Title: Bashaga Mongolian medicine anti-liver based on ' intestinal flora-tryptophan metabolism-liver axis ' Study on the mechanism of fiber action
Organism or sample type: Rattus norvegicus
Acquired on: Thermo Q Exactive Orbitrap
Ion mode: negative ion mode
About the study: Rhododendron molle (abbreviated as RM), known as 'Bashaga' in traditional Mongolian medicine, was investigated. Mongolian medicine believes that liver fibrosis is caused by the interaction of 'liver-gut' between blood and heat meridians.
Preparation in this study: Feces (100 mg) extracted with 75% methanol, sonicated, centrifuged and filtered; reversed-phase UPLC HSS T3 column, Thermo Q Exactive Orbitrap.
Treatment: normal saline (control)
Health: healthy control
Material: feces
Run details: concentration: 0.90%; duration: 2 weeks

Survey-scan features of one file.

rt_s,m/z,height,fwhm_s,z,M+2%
93,266.0341,9.8e4,13,-,-
93,304.1152,9.2e4,9,-,-
93,306.0832,8.3e4,11,-,-
93,387.1402,8.1e4,9,-,-
93,306.1129,8.1e4,9,-,-
93,482.0368,7.9e4,15,-,-
93,382.1359,7.7e4,9,-,-
93,701.1899,7.5e4,13,-,-
93,203.1032,7.3e4,11,-,-
93,461.1518,7.2e4,13,-,-
93,506.1365,7.1e4,9,-,-
93,401.1304,7.1e4,11,-,-
93,197.0215,6.5e4,15,-,-
93,215.0670,5.9e4,9,-,-
93,176.0557,5.8e4,11,-,-
93,159.9751,5.1e4,15,-,-
93,116.9309,4.0e4,57,-,-
93,457.0160,3.9e4,11,-,-
95,338.1095,3.0e5,13,-,-
95,536.1472,2.3e5,11,-,-
95,728.2105,1.9e5,11,-,-
95,344.9476,1.5e5,15,-,-
95,476.1256,1.1e5,9,-,-
95,129.9352,6.8e4,26,-,-
95,557.0803,6.6e4,13,-,-
95,617.1542,6.3e4,13,-,-
95,385.0376,5.2e4,9,-,-
95,246.0983,5.1e4,11,-,-
97,214.8795,3.4e5,32,-,-
97,187.8602,1.9e5,28,-,-
97,141.8670,1.8e5,40,-,-
97,189.8573,1.5e5,34,-,-
97,168.8861,1.2e5,32,-,-
97,143.8641,1.1e5,30,-,-
97,186.8968,8.5e4,30,-,-
97,170.8833,3.8e4,38,-,-
100,209.9485,3.1e5,30,-,-
100,195.9054,2.7e5,32,-,-
100,191.9456,1.6e5,36,-,-
100,201.8015,1.4e5,30,-,-
